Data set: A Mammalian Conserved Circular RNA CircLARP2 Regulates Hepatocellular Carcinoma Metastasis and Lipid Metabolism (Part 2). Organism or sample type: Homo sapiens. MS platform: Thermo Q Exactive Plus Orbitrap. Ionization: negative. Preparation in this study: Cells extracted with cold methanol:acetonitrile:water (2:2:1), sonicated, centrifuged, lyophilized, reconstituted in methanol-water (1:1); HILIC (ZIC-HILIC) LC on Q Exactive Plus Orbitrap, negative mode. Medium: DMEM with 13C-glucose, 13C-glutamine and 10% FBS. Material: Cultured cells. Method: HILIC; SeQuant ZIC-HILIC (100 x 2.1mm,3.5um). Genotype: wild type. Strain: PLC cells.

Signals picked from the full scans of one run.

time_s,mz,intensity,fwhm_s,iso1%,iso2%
407,391.208,5.6e5,2,33,-
407,136.891,4.7e5,1,-,-
407,513.310,4.6e5,4,25,-
407,665.430,4.5e5,3,45,28
407,664.429,4.2e5,1,-,-
407,397.227,4.0e5,2,-,-
407,653.474,3.6e5,2,43,31
407,459.327,3.4e5,2,24,-
407,287.269,3.4e5,3,-,-
407,380.166,3.3e5,2,-,-
407,389.201,2.9e5,2,40,-
407,557.336,2.8e5,4,20,-
407,118.900,2.7e5,1,-,-
407,285.262,2.5e5,2,-,-
407,721.462,2.4e5,3,50,39
407,470.287,2.3e5,8,-,-
407,585.487,2.2e5,2,30,-
407,363.283,2.2e5,3,-,-
407,789.449,2.2e5,3,37,25
407,135.895,2.2e5,1,-,-
407,361.276,2.1e5,3,32,-
407,200.851,2.1e5,1,-,-
407,676.468,1.9e5,2,57,77
407,429.263,1.9e5,3,-,-
407,459.128,1.8e5,1,-,-
407,359.270,1.8e5,3,30,-
407,416.143,1.8e5,2,42,-
407,413.164,1.8e5,3,-,-
407,150.889,1.7e5,2,-,-
407,674.462,1.6e5,2,48,-
407,431.270,1.6e5,3,-,-
408,429.179,8.0e5,5,-,-
408,424.330,2.1e5,2,-,-
408,431.174,2.8e5,4,24,-
409,357.280,8.5e5,2,24,-
409,359.287,6.3e5,2,23,18
409,503.170,1.8e5,5,-,-
409,410.176,3.7e5,6,-,-
409,466.330,2.2e5,3,-,-
409,319.264,1.8e5,2,29,-
409,565.154,1.8e5,3,-,-
409,469.340,1.6e5,3,-,-
409,621.186,4.0e5,6,22,-
410,633.142,2.3e5,2,25,26
410,689.173,2.3e5,2,30,-
411,447.333,4.3e5,3,25,-
411,414.850,1.8e5,11,-,-
412,270.862,2.2e5,13,-,-
412,102.957,6.6e5,4,-,-
412,184.916,2.7e5,39,-,-
412,299.919,1.7e5,11,-,-
412,174.956,3.5e5,33,-,-
413,102.933,2.5e5,38,-,-
413,102.949,1.6e5,25,-,-
413,403.306,8.0e5,3,28,-
413,440.223,3.0e5,3,-,-
413,357.280,2.0e5,3,25,-
413,530.865,1.9e5,16,-,-
413,598.853,1.8e5,8,-,-
413,260.916,8.3e5,38,-,-
413,146.923,7.7e5,39,-,-
413,326.903,5.9e5,38,-,-
413,462.878,2.7e5,28,-,-
414,393.278,9.3e5,2,20,29
414,330.899,7.8e5,38,-,-
414,146.938,6.7e5,33,-,-
414,457.226,5.7e5,3,29,-
414,173.926,1.8e5,11,-,-
414,359.287,1.6e5,3,-,-
414,190.928,1.1e6,32,-,-
414,394.890,9.0e5,38,10,-
414,102.957,6.9e5,9,-,-
414,194.924,5.8e5,38,-,-
414,117.919,4.1e5,19,-,-
414,258.916,3.9e5,38,-,-
414,381.174,3.9e5,2,-,-
414,129.936,2.9e5,9,-,-
414,386.862,4.7e5,37,-,-
414,262.912,3.3e5,38,-,-
414,449.306,2.2e5,2,-,-
414,148.939,1.9e5,38,-,-
414,349.236,1.8e5,2,-,-
414,182.900,1.6e5,38,-,-
414,180.899,1.8e5,9,-,-
416,313.909,2.1e5,6,-,-
416,307.264,3.6e5,2,29,-
416,309.271,1.9e5,3,-,-
416,223.841,2.8e5,13,-,-
417,324.877,2.1e5,11,-,-
417,410.860,2.5e5,38,-,-
418,402.232,2.0e5,11,-,-
418,524.299,1.8e5,11,-,-
418,283.255,2.1e5,2,-,-
418,295.295,2.1e5,2,-,-
418,285.877,3.0e5,12,-,-
418,293.289,1.8e5,3,-,-
420,148.061,6.6e5,23,-,-
420,532.866,6.3e5,37,-,-
420,464.878,8.6e5,38,-,-
421,148.919,3.2e5,39,-,-
421,393.278,6.6e5,3,22,32
421,440.223,2.2e5,3,-,-
421,231.931,3.8e5,39,-,-
422,403.306,7.2e5,3,24,-
422,473.221,7.0e5,2,35,-
422,489.216,1.7e5,2,-,-
422,102.957,6.2e5,1,-,-
423,307.264,8.5e5,2,23,-
423,309.271,6.2e5,3,24,-
424,216.853,1.6e5,20,-,-
424,437.342,2.0e5,3,-,-
425,102.957,6.7e5,4,-,-
428,201.859,2.7e5,30,-,-
429,102.957,7.2e5,2,-,-
429,136.894,2.2e5,38,-,-
429,443.247,8.9e5,3,32,9
429,915.599,4.2e5,2,58,-
429,395.259,3.0e5,2,-,-
429,508.341,2.0e5,3,35,-
430,550.315,2.3e5,8,40,-
430,295.264,1.7e5,3,-,-
431,553.325,1.6e5,8,-,-
431,333.280,3.2e5,2,-,-
431,388.858,2.6e5,37,-,-
432,482.837,2.9e5,20,-,-
432,320.871,1.7e5,38,-,-
432,478.847,1.9e5,17,-,-
432,600.854,6.1e5,37,15,-
433,342.872,3.2e5,38,-,-
433,129.976,4.1e5,37,-,-
433,113.989,3.4e5,39,-,-
433,102.957,7.0e5,9,-,-
433,199.931,2.6e5,27,17,-
433,473.282,1.1e6,12,30,-
433,318.875,2.7e5,38,-,-
437,104.954,3.0e5,39,-,-
437,359.295,6.7e5,2,30,-
437,361.302,5.5e5,2,24,-
437,363.309,3.5e5,2,-,-
437,313.909,2.4e5,25,-,-
437,118.926,1.7e5,1,-,-
438,589.901,3.2e5,20,-,-
438,118.927,1.9e5,1,-,-
439,312.909,9.3e5,25,-,-
439,346.862,1.8e5,38,-,-
439,148.061,6.9e5,17,-,-
439,860.848,4.1e5,20,-,-
439,385.939,3.7e5,38,-,-
439,736.829,3.1e5,20,-,-
439,742.831,2.7e5,18,-,-
439,215.921,2.3e5,26,-,-
439,226.963,8.2e5,39,-,-
439,266.919,7.9e5,26,-,-
439,240.929,4.6e5,38,-,-
439,714.844,4.0e5,20,-,-
439,430.925,3.9e5,27,-,-
439,674.843,3.8e5,20,23,-
439,392.865,2.9e5,26,-,-
439,324.877,2.5e5,26,-,-
439,850.819,2.0e5,17,-,-
439,460.853,1.9e5,25,-,-
439,401.925,1.7e5,25,-,-
439,568.840,1.6e5,11,-,-
439,374.906,9.5e5,38,-,-
439,510.882,9.1e5,37,-,-
439,442.894,8.7e5,38,-,-
439,317.951,5.3e5,38,-,-
439,308.916,5.0e5,38,-,-
439,444.891,3.0e5,29,-,-
439,512.879,2.9e5,20,-,-
439,223.841,2.9e5,25,-,-
439,534.861,2.5e5,37,-,-
439,528.840,1.9e5,25,-,-
439,648.854,1.9e5,20,-,-
440,274.885,2.8e5,38,-,-
440,590.825,1.7e5,19,-,-
441,553.459,1.9e5,2,-,-
442,102.957,7.3e5,5,-,-
442,409.311,6.3e5,2,26,-
442,498.913,3.2e5,26,-,-
442,580.398,2.7e5,2,-,-
442,296.890,2.3e5,26,-,-
442,527.395,1.8e5,1,-,-
444,170.944,3.5e5,38,-,-
444,376.903,3.0e5,38,-,-
444,578.869,7.9e5,37,-,-
444,102.957,7.3e5,5,-,-
444,646.857,5.8e5,20,13,-
444,188.903,3.6e5,27,-,-
444,353.927,1.7e5,25,-,-
444,333.938,2.4e5,26,-,-
444,804.817,2.3e5,20,-,-
444,250.965,2.3e5,37,-,-
444,928.835,2.3e5,17,-,-
444,810.819,2.3e5,5,26,-
444,318.952,2.1e5,38,-,-
444,454.927,1.9e5,22,-,-
444,664.815,1.7e5,13,-,-
444,702.875,1.6e5,5,-,-
445,538.869,7.9e5,26,-,-
